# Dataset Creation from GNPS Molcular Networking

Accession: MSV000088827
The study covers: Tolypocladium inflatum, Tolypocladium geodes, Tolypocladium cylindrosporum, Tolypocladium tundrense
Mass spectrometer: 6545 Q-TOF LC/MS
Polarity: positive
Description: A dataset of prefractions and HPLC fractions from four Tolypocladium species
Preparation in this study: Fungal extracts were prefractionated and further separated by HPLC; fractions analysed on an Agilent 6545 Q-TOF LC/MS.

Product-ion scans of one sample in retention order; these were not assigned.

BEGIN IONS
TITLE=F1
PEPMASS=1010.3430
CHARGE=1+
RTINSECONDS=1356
445.1200 100
728.1381 50
355.0697 49
359.0359 41
372.0971 40
371.1042 34
357.0689 31
520.1371 28
298.0816 27
431.0645 26
END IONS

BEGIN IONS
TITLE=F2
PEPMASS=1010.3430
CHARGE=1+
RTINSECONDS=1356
73.0466 100
281.0520 50
266.9986 49
341.0164 43
355.0688 38
221.0832 28
326.9612 24
268.9974 24
149.0616 21
415.0374 20
END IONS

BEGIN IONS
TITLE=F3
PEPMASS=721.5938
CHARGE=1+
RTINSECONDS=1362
721.5930 100
59.0615 15
111.0784 12
59.0484 12
215.0903 10
338.1948 6
312.3250 5
324.9853 4
327.1751 4
257.2254 4
END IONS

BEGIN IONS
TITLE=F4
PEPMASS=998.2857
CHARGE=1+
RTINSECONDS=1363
371.0998 100
429.0884 62
445.1183 57
355.0713 32
998.2863 31
372.1033 27
446.1201 24
373.1017 23
430.0886 18
504.1082 17
END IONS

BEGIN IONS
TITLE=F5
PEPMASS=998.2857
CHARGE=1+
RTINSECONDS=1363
73.0473 100
355.0675 96
341.0170 73
281.0502 69
266.9973 61
147.0632 59
75.0423 30
282.0528 25
268.9941 24
342.0154 19
END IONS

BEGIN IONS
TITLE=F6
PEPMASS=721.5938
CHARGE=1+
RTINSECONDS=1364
721.5934 100
271.1476 9
281.0522 7
449.2816 3
295.2246 3
436.3960 3
369.3540 3
385.1129 3
355.0693 3
371.3210 2
END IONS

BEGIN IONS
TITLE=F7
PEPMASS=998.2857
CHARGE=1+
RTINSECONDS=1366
355.0692 100
356.0711 47
357.0686 36
221.0811 34
73.0468 32
371.0993 30
281.0487 26
341.0148 24
445.1186 19
429.0884 19
END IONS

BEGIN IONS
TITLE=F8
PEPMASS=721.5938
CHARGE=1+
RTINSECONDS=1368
95.0859 100
583.4409 48
73.0473 37
337.1952 35
314.2876 32
137.0042 24
706.6224 24
133.0470 17
190.1685 16
437.3031 9
END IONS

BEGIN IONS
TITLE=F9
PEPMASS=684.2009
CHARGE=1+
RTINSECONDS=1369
429.0869 100
430.0901 53
684.2005 51
355.0680 42
431.0868 39
341.0158 34
221.0833 27
357.0669 19
281.0497 16
73.0464 12
END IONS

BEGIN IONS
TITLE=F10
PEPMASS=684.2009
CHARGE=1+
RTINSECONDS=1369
73.0469 100
341.0169 80
207.0314 32
342.0172 29
147.0659 28
221.0854 23
281.0496 16
355.0688 14
266.9968 11
324.9861 10
END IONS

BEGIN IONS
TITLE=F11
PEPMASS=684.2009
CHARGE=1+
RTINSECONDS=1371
429.0878 100
430.0877 77
684.2015 59
355.0685 49
221.0826 36
431.0840 22
281.0493 20
341.0190 16
147.0637 15
342.0139 13
END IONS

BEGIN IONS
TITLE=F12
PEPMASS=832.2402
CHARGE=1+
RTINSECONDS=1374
355.0683 100
832.2398 62
281.0493 50
356.0721 37
221.0830 30
357.0675 22
429.0884 20
147.0633 19
503.1071 19
431.0894 17
END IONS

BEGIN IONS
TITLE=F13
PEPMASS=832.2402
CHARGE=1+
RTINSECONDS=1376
355.0690 100
832.2385 39
221.0838 38
281.0499 35
356.0693 29
357.0694 17
429.0876 14
147.0654 12
282.0568 10
503.1064 8
END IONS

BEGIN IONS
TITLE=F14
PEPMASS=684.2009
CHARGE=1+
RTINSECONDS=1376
73.0466 100
341.0164 91
221.0838 60
147.0650 50
207.0319 38
266.9973 36
342.0136 31
281.0488 29
324.9840 19
343.0152 19
END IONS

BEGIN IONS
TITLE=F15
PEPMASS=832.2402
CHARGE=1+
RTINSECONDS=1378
355.0688 100
281.0501 43
356.0696 40
832.2389 38
221.0829 28
429.0867 20
503.1062 20
357.0674 12
282.0517 11
504.1082 11
END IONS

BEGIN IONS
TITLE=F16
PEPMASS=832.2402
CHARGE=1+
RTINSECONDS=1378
355.0689 100
281.0502 89
221.0841 78
147.0645 60
73.0471 47
341.0170 44
356.0688 40
207.0318 36
266.9977 29
222.0845 25
END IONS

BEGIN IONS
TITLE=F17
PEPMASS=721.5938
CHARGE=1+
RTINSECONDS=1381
721.5940 100
661.2411 6
623.3500 6
429.0868 5
355.0693 4
487.3242 4
626.2252 4
626.5209 4
591.5518 3
429.1084 3
END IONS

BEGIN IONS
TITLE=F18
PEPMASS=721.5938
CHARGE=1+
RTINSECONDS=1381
721.5910 100
83.0833 19
95.0844 16
201.1608 16
71.0476 14
147.1141 11
163.1477 9
73.0474 8
123.1148 6
207.0329 5
END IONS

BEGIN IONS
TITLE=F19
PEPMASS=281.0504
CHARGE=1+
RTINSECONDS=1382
281.0499 100
265.0177 24
266.0215 16
248.9913 10
74.0463 7
225.0974 6
69.0684 6
64.9777 5
198.0731 4
224.0966 4
END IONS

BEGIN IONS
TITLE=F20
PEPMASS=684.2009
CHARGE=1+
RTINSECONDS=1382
341.0159 100
73.0471 94
281.0498 61
147.0638 45
342.0173 36
356.0651 34
207.0299 30
343.0133 26
222.0826 26
355.0674 21
END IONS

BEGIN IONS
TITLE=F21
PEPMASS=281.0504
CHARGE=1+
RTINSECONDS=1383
281.0506 100
265.0183 38
248.9852 12
73.0468 10
57.0701 10
267.0146 9
211.0742 9
266.0161 6
239.1359 6
181.0777 5
END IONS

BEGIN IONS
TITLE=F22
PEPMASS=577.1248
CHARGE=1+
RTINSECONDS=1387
355.0676 100
221.0837 65
356.0669 57
357.0671 32
281.0495 31
222.0849 20
358.0673 14
415.0318 14
223.0811 13
147.0661 13
END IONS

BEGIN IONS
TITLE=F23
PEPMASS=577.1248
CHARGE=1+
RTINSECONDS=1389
221.0835 100
355.0685 74
356.0709 49
147.0650 29
357.0678 25
73.0458 21
281.0503 20
489.0515 18
415.0352 15
223.0811 13
END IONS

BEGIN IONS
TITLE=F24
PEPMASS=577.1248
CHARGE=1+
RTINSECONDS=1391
355.0684 100
221.0832 85
281.0492 54
356.0685 40
357.0678 34
222.0846 30
415.0343 29
73.0464 26
147.0644 18
283.0460 11
END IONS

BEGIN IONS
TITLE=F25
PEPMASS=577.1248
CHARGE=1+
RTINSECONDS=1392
355.0695 100
221.0842 55
357.0674 28
281.0511 27
356.0701 23
415.0371 17
73.0470 16
147.0663 13
400.9821 12
222.0830 11
END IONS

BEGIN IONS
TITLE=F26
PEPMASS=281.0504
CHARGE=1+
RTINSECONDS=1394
281.0504 100
265.0189 52
266.0207 17
73.0474 14
248.9883 8
267.0165 4
225.0995 4
71.0856 4
268.0192 3
210.1106 3
END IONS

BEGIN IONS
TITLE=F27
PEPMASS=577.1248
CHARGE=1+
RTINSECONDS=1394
355.0692 100
221.0839 77
281.0504 42
356.0681 21
147.0644 20
415.0339 19
282.0494 17
357.0695 16
222.0822 14
73.0471 11
END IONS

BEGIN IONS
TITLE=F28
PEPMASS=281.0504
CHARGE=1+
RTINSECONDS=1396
281.0500 100
265.0196 37
266.0191 14
73.0459 13
267.0159 9
248.9880 5
111.1180 2
249.9908 2
75.0422 2
241.0156 2
END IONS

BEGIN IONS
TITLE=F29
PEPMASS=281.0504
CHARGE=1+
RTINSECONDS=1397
281.0504 100
265.0199 33
73.0474 14
267.0153 10
266.0183 7
248.9881 5
100.1086 3
144.0403 3
249.9854 2
225.1013 2
END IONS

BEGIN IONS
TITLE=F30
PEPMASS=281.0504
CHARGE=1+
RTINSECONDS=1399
281.0504 100
265.0197 44
266.0201 14
73.0470 11
248.9892 8
267.0183 6
240.2639 5
207.0301 3
149.1302 2
241.0880 2
END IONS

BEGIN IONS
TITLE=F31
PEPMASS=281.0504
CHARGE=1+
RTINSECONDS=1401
281.0497 100
265.0167 37
73.0472 17
267.0158 8
248.9879 6
266.0181 6
239.1352 4
240.2539 2
268.0164 2
241.1492 2
END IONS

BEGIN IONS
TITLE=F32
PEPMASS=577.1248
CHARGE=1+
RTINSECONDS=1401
355.0686 100
221.0839 75
281.0493 37
356.0703 34
73.0469 25
357.0684 22
415.0359 11
147.0634 10
222.0837 10
400.9843 10
END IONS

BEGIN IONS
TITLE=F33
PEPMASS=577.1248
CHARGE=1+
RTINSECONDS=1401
73.0466 100
221.0831 42
147.0651 38
266.9985 31
281.0494 23
400.9835 16
326.9631 12
265.0194 11
355.0713 11
74.0501 10
END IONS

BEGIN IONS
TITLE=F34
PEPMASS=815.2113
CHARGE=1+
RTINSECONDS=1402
355.0694 100
281.0501 45
356.0689 27
221.0844 25
357.0671 20
429.0889 14
430.0881 11
282.0483 9
431.0844 5
358.0692 5
END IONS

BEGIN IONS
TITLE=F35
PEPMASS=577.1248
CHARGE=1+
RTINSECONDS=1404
355.0689 100
221.0840 73
356.0727 37
281.0515 32
357.0678 28
147.0662 26
222.0838 18
282.0500 15
415.0336 14
73.0460 14
END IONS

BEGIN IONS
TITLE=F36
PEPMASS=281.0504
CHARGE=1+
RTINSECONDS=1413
281.0501 100
265.0191 38
73.0459 22
248.9863 13
266.0212 6
267.0182 5
240.2664 4
60.0452 4
193.9804 2
225.1015 2
END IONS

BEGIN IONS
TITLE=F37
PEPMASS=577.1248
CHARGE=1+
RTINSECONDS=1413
355.0700 100
221.0840 64
356.0712 35
281.0506 34
73.0467 31
222.0851 30
147.0651 29
357.0694 21
223.0798 16
415.0349 16
END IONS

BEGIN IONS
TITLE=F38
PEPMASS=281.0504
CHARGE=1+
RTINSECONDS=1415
281.0504 100
265.0184 26
73.0470 14
248.9873 12
266.0197 10
267.0198 9
239.1145 5
75.0449 3
249.9870 3
268.0271 3
END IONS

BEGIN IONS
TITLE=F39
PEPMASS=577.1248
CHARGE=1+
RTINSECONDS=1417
355.0695 100
221.0828 89
281.0496 43
222.0841 42
147.0634 37
357.0678 28
356.0712 27
415.0323 17
282.0513 17
358.0672 17
END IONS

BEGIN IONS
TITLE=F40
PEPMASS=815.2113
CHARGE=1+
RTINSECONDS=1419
355.0676 100
281.0504 55
221.0829 25
282.0500 19
357.0668 18
356.0704 16
341.0162 13
503.1072 12
430.0862 10
429.0919 9
END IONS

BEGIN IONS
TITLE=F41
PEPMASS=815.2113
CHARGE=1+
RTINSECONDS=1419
73.0464 100
281.0513 73
221.0822 57
355.0702 57
147.0642 42
400.9857 32
266.9971 30
356.0685 28
357.0664 21
282.0522 16
END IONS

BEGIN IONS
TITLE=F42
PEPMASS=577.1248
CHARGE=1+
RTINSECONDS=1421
355.0698 100
281.0502 96
221.0834 79
356.0710 62
357.0649 36
147.0646 28
415.0341 24
400.9832 20
73.0473 18
222.0835 16
END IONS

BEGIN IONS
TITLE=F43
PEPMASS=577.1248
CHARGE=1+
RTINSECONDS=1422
355.0691 100
221.0841 52
281.0513 44
356.0695 29
73.0474 21
357.0692 17
222.0829 14
283.0494 14
147.0644 11
415.0382 9
END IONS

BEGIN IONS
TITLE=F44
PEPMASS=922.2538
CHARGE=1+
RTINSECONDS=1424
237.0783 100
238.0798 19
239.0761 12
355.0686 7
163.0594 6
281.0500 6
73.0471 5
311.0977 3
356.0709 3
429.0876 3
END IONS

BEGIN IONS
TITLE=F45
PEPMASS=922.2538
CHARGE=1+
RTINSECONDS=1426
237.0786 100
922.2522 21
238.0798 16
239.0773 14
371.1003 6
429.0883 5
311.0974 4
355.0691 4
385.1180 2
END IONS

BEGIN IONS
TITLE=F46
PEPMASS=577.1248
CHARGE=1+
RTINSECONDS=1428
221.0834 100
355.0689 97
281.0494 71
147.0643 52
357.0671 37
73.0464 35
356.0681 32
415.0344 28
400.9833 19
283.0464 17
END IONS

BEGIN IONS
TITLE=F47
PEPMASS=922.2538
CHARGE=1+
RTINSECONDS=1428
237.0790 100
238.0791 24
922.2521 11
239.0760 8
429.0876 6
311.0961 6
371.1032 3
313.0966 3
312.0951 3
356.0677 2
END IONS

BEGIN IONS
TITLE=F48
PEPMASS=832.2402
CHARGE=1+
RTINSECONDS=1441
355.0691 100
281.0500 45
832.2396 40
356.0699 31
221.0838 18
357.0681 17
429.0866 15
503.1071 12
295.1030 7
282.0499 7
END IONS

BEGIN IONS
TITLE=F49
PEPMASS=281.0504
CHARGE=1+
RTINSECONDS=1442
281.0498 100
265.0158 26
73.0477 12
240.1484 12
248.9867 9
83.0854 6
266.0213 6
225.0965 4
267.0140 4
188.1053 4
END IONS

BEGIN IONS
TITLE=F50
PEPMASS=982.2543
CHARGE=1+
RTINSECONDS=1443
237.0780 100
371.1001 76
445.1179 48
372.1013 27
281.0505 24
355.0695 20
982.2502 20
429.0881 18
446.1204 18
519.1360 17
END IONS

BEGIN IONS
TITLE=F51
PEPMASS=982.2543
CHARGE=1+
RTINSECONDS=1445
237.0784 100
355.0686 66
341.0163 36
238.0785 27
356.0709 23
281.0497 20
73.0463 19
371.1003 18
357.0659 14
221.0829 13
END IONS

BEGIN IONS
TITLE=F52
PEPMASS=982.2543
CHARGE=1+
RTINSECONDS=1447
371.0999 100
237.0784 89
445.1181 59
355.0691 40
238.0788 31
446.1190 27
373.1009 25
372.0989 24
982.2485 20
429.0871 16
END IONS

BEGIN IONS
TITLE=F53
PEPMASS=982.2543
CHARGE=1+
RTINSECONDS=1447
237.0787 100
73.0470 83
281.0500 44
266.9980 40
147.0640 32
238.0797 26
341.0180 24
239.0771 17
207.0316 16
355.0695 15
END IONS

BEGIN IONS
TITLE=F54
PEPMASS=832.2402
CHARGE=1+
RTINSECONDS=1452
355.0685 100
832.2367 40
281.0508 30
356.0706 26
429.0870 23
503.1072 20
221.0841 19
357.0636 13
73.0453 10
341.0155 10
END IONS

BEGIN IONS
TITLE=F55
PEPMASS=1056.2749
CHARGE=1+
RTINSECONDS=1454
371.1009 100
1056.2733 47
445.1186 42
372.1032 41
355.0699 39
446.1218 19
373.0987 18
431.0777 12
281.0502 11
447.1210 11
END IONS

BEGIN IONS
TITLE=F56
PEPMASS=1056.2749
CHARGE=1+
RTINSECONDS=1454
355.0696 100
371.0996 43
281.0502 34
356.0696 29
429.0864 28
341.0158 22
357.0700 21
266.9976 18
223.0618 18
372.1025 13
END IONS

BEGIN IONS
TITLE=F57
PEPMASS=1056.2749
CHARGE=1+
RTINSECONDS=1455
371.1002 100
1056.2767 52
445.1167 38
355.0705 29
372.1012 20
446.1192 14
373.0934 12
429.0878 11
281.0502 10
447.1200 10
END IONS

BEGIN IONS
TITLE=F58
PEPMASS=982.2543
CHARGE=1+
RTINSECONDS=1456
237.0784 100
355.0702 89
281.0511 41
356.0687 36
341.0169 33
371.0999 31
238.0811 25
223.0625 22
429.0877 22
73.0460 15
END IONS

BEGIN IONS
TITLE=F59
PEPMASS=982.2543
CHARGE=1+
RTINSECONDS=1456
237.0782 100
73.0468 75
266.9991 40
281.0501 40
341.0168 29
238.0794 22
147.0655 17
355.0685 17
239.0759 12
74.0459 11
END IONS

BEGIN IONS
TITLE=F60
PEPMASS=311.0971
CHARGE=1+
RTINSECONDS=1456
73.0473 100
207.0318 32
193.0155 26
190.9987 23
89.0418 21
194.0145 14
228.1357 12
195.0133 10
191.9971 9
59.0319 8
END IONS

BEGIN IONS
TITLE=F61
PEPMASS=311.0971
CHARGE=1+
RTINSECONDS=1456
73.0461 100
225.1442 31
59.0305 30
133.0116 27
167.0853 20
194.0195 17
191.0022 16
245.0445 14
282.1243 12
121.0147 11
END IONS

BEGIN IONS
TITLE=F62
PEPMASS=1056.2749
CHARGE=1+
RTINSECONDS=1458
73.0465 100
281.0503 61
266.9983 54
355.0688 47
341.0171 32
207.0318 27
223.0627 25
147.0659 19
356.0717 16
342.0188 14
END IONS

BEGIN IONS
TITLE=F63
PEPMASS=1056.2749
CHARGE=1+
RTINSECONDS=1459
355.0697 100
429.0880 36
281.0502 34
371.1014 33
356.0703 31
341.0173 30
73.0467 21
223.0627 20
430.0891 16
266.9978 15
END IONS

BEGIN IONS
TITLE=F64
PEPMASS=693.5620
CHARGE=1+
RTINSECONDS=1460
693.5619 100
189.0845 8
518.1977 5
167.1247 5
553.2916 3
483.5414 2
237.2204 2
309.2741 2
554.2747 2
483.2195 2
END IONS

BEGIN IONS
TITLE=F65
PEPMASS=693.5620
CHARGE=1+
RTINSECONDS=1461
693.5646 100
553.2879 7
529.1490 4
554.2880 2
322.1184 2
265.1791 2
465.3158 1
460.9484 1
221.0949 1
686.3391 1
END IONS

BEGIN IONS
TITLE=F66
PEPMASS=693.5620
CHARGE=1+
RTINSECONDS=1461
693.5626 100
185.1300 5
483.2108 5
556.3787 5
554.2974 4
309.2743 4
73.0476 4
553.2881 3
399.1226 3
109.1053 2
END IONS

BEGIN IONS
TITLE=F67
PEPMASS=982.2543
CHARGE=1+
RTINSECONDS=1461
237.0790 100
371.0994 96
445.1174 62
238.0783 41
429.0879 25
355.0668 23
372.1016 23
297.0833 18
281.0505 17
446.1158 17
END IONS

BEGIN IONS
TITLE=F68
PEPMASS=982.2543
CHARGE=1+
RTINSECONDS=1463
237.0784 100
355.0675 55
281.0499 24
341.0160 24
238.0812 22
356.0710 17
429.0862 16
371.1004 12
73.0457 12
357.0671 12
END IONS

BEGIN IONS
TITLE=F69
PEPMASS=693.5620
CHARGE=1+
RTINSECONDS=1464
693.5618 100
553.2863 9
88.0483 7
283.2061 3
623.3599 3
678.5702 2
429.3289 2
625.3608 1
566.0295 1
END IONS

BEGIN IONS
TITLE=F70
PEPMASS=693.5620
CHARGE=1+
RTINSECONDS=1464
693.5641 100
147.0627 15
97.1023 7
413.1354 5
286.1990 5
197.0766 5
563.3764 5
653.4821 4
380.0359 4
559.5444 3
END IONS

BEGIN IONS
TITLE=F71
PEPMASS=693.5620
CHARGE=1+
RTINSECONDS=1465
97.0631 100
71.0863 65
483.2081 36
401.1602 33
189.0751 28
97.0993 20
133.0510 15
273.1254 2
END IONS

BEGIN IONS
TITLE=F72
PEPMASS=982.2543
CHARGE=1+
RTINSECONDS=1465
237.0787 100
73.0463 54
266.9978 36
281.0499 23
238.0778 23
341.0170 19
355.0687 17
221.0827 14
74.0479 11
147.0634 11
END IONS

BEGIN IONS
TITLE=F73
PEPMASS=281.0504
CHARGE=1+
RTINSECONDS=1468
281.0505 100
265.0190 26
73.0459 19
266.0167 17
248.9858 14
225.1015 7
112.1201 6
268.0208 6
267.0197 5
147.0895 3
END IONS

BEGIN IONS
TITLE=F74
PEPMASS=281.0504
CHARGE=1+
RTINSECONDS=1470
281.0502 100
265.0196 68
93.0708 9
248.9887 9
113.0948 7
73.0456 7
266.0237 7
74.0463 6
69.0678 6
208.0341 6
END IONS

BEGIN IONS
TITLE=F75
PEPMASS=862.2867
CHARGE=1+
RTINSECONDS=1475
237.0785 100
238.0792 19
73.0466 11
207.0688 8
239.0740 8
221.0850 7
207.0312 5
147.0640 3
281.0482 3
283.0481 2
END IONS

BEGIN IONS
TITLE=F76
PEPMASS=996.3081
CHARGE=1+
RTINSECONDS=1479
73.0467 100
266.9983 56
281.0506 38
341.0171 36
355.0698 33
147.0652 22
342.0178 13
207.0315 13
356.0697 12
267.9993 11
END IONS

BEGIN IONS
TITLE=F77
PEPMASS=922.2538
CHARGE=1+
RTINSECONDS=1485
237.0789 100
238.0795 19
239.0764 12
922.2505 9
311.0965 7
371.1014 4
429.0875 4
312.0972 3
355.0659 2
END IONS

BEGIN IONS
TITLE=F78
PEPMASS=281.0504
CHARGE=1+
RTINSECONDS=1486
281.0502 100
265.0182 41
267.0158 16
266.0192 15
73.0472 15
83.0859 4
248.9878 3
193.9783 3
239.0824 2
207.0320 2
END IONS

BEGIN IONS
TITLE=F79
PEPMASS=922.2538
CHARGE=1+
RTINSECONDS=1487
237.0789 100
238.0798 21
922.2513 12
311.0970 8
239.0773 6
385.1151 2
429.0838 2
373.0981 2
312.1022 2
END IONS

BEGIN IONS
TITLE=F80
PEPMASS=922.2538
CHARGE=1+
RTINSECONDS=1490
237.0789 100
238.0797 21
239.0776 10
311.0971 5
163.0599 4
355.0702 2
73.0462 2
END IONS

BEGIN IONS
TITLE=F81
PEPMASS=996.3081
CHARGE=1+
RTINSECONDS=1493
371.1009 100
445.1192 46
372.1013 36
355.0690 25
446.1195 23
373.0983 19
429.0884 13
447.1168 11
281.0502 10
996.3036 10
END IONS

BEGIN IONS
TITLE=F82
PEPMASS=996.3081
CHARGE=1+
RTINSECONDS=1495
371.1004 100
445.1194 51
372.1016 32
355.0687 26
446.1199 22
373.0987 17
429.0876 15
281.0497 11
447.1171 10
519.1376 7
END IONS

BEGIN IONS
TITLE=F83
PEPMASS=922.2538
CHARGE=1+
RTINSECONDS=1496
237.0787 100
238.0795 21
922.2506 12
239.0764 11
311.0961 5
312.1013 3
371.0961 3
385.1199 2
297.0837 2
END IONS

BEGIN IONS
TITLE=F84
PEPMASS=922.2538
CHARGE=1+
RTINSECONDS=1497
237.0784 100
238.0803 14
922.2548 7
311.0954 6
239.0757 5
312.0997 2
END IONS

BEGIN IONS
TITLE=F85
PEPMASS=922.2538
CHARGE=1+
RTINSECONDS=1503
237.0783 100
238.0811 14
239.0770 11
922.2492 10
311.0966 9
355.0687 4
163.0594 3
312.0978 3
385.1243 2
459.1371 2
END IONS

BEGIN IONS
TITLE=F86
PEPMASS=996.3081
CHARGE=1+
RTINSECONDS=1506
371.1003 100
445.1192 52
372.1002 34
355.0681 29
446.1199 19
429.0875 18
373.0998 16
447.1175 16
996.3074 12
281.0502 10
END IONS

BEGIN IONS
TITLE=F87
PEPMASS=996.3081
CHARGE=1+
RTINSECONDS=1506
355.0692 100
341.0171 46
429.0876 30
371.0992 28
281.0512 28
356.0691 28
73.0469 24
266.9981 18
342.0182 15
357.0662 15
END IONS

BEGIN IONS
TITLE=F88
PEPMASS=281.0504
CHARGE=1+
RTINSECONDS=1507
281.0503 100
265.0183 47
248.9888 22
266.0190 13
267.0194 10
73.0469 7
119.0825 6
69.0677 5
72.0425 4
207.0314 4
END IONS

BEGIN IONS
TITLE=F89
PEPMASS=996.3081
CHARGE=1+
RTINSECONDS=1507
371.1000 100
445.1196 47
372.1023 37
355.0691 22
446.1206 22
429.0883 18
447.1176 15
373.0980 14
519.1365 14
281.0508 12
END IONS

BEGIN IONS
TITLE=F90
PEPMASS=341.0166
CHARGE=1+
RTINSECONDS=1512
73.0472 100
107.0728 20
74.0485 19
254.0961 19
288.0900 16
185.0966 9
227.0729 8
236.9475 6
91.0536 5
284.1467 5
END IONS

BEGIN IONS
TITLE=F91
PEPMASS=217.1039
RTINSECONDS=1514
204.0835 100
217.1078 44
END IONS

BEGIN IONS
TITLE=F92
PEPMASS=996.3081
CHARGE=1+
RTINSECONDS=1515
73.0469 100
266.9981 50
355.0693 49
341.0172 40
281.0497 38
207.0337 21
147.0651 18
282.0512 14
342.0182 14
268.0005 13
END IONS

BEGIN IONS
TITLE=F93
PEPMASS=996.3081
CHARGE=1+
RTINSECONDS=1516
371.1003 100
445.1179 59
372.1001 33
355.0683 24
446.1199 21
373.0978 19
429.0878 17
519.1376 17
996.3065 12
281.0498 10
END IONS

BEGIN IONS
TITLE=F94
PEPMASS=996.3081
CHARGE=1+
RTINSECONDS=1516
355.0692 100
341.0175 40
281.0499 39
429.0877 37
356.0697 35
357.0690 25
371.0987 22
282.0529 21
73.0467 17
147.0630 14
END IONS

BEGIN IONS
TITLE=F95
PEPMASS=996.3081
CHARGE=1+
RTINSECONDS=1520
355.0688 100
341.0157 84
281.0496 60
356.0685 57
429.0869 49
342.0177 37
371.1006 35
431.0847 31
357.0673 28
430.0872 25
END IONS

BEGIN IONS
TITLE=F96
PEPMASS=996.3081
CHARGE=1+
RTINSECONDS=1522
73.0469 100
281.0508 57
266.9972 52
147.0644 34
341.0179 34
355.0705 32
207.0316 23
267.9994 19
282.0484 17
356.0663 13
END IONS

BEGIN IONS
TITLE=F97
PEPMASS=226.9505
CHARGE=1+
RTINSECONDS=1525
90.9770 100
139.0867 77
175.1134 68
57.0721 26
60.0428 9
END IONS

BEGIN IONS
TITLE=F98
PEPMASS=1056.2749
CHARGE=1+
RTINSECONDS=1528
355.0685 100
356.0682 49
341.0162 42
371.0999 38
281.0503 34
429.0879 29
223.0625 24
282.0506 16
357.0670 16
415.0365 15
END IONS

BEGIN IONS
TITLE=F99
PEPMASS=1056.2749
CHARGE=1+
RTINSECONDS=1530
371.0992 100
445.1166 34
429.0873 33
446.1175 23
281.0489 22
373.0988 20
372.0990 20
355.0667 19
223.0626 17
1056.2671 15
END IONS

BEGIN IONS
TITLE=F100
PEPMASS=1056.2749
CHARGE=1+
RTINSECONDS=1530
355.0684 100
341.0152 42
281.0505 38
429.0865 36
356.0692 35
357.0645 33
73.0455 23
371.0970 23
342.0152 18
430.0892 17
END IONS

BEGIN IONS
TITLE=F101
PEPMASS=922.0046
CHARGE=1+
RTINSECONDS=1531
922.0103 100
237.0782 40
720.8918 9
583.8016 8
282.0520 7
90.9739 7
718.6924 5
END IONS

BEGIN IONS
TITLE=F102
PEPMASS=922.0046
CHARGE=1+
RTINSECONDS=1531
922.0113 100
237.0845 63
357.0161 9
227.1758 8
430.0850 8
311.0919 7
312.0980 7
453.2575 5
775.9661 4
675.9692 3
END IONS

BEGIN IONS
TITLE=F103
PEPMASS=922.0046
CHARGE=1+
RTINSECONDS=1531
237.0780 100
320.9139 28
221.0805 27
248.9120 27
922.0073 26
789.9940 25
163.0601 23
80.9478 22
565.9610 21
471.9557 16
END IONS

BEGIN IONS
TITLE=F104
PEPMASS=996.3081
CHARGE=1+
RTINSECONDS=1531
355.0697 100
356.0719 59
429.0894 54
341.0183 37
357.0642 36
73.0476 21
207.0328 19
281.0512 18
430.0896 18
283.0451 16
END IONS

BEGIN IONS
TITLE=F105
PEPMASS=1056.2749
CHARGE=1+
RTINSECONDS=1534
355.0682 100
371.0999 67
356.0701 66
372.1028 39
429.0874 32
341.0153 31
282.0489 30
223.0621 28
357.0651 25
281.0515 24
END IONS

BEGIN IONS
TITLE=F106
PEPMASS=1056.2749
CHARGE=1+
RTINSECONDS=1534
73.0467 100
281.0501 62
266.9988 42
341.0186 41
147.0632 26
207.0314 25
355.0699 22
268.9943 16
267.9951 15
356.0663 11
END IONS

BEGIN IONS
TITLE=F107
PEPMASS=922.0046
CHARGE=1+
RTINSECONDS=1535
922.0058 100
365.0058 12
670.1452 12
237.0812 7
806.8635 6
788.5007 4
719.6499 4
770.6357 3
END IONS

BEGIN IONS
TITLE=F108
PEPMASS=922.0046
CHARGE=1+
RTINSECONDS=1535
922.0132 100
237.0804 46
311.0978 22
281.0501 12
207.0686 10
752.5910 10
614.7985 7
125.0462 6
600.7161 6
789.9944 6
END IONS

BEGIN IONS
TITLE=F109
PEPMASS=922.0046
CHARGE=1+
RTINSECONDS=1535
922.0142 100
250.9071 50
789.9757 36
207.0656 32
679.2256 31
237.0802 30
677.9673 29
565.9664 25
564.9754 22
64.9763 19
END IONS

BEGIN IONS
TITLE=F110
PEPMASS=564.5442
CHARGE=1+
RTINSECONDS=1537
299.3031 100
328.3362 60
309.3242 56
327.3330 53
282.2789 33
281.2958 31
282.2972 30
536.3760 25
301.1735 18
480.7486 11
END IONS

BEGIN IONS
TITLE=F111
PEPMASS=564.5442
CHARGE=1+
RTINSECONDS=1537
310.3099 100
282.2808 64
87.0434 26
311.3230 23
107.9651 20
281.2884 18
313.3163 17
164.9189 11
282.1387 10
85.0993 7
END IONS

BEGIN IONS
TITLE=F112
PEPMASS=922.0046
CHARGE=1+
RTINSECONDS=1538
922.0076 100
240.0762 12
239.0763 12
800.7261 9
877.4908 7
385.1129 7
661.4753 6
889.5741 5
755.5718 4
756.3128 2
END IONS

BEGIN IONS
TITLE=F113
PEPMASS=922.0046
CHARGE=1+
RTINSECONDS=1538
922.0049 100
790.9928 28
221.0830 27
248.9991 24
319.9324 22
635.9670 17
433.9453 14
429.9440 12
267.1165 11
789.9892 11
END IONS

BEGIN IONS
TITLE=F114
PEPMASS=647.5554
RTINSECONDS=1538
647.5541 100
193.1128 53
517.7974 22
599.0895 16
528.6378 13
499.6115 12
193.1629 3
END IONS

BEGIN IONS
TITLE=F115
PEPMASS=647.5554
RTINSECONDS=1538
563.9648 100
265.1637 78
481.2531 56
89.0595 41
551.2539 30
87.0464 5
END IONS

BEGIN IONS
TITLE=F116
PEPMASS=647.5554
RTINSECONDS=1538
270.9424 100
270.0859 62
103.0754 31
203.9540 20
187.9680 4
END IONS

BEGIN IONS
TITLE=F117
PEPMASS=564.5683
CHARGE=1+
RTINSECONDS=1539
281.2934 100
327.3349 81
310.3071 70
309.3218 56
299.3085 49
90.9754 44
282.2925 35
185.1158 28
350.9688 26
446.7570 13
END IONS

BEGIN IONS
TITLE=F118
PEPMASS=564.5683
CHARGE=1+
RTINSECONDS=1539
282.2767 100
310.3094 73
283.2754 27
281.2939 19
403.1591 19
61.0738 15
55.0176 14
234.8499 9
282.2396 7
454.9843 6
END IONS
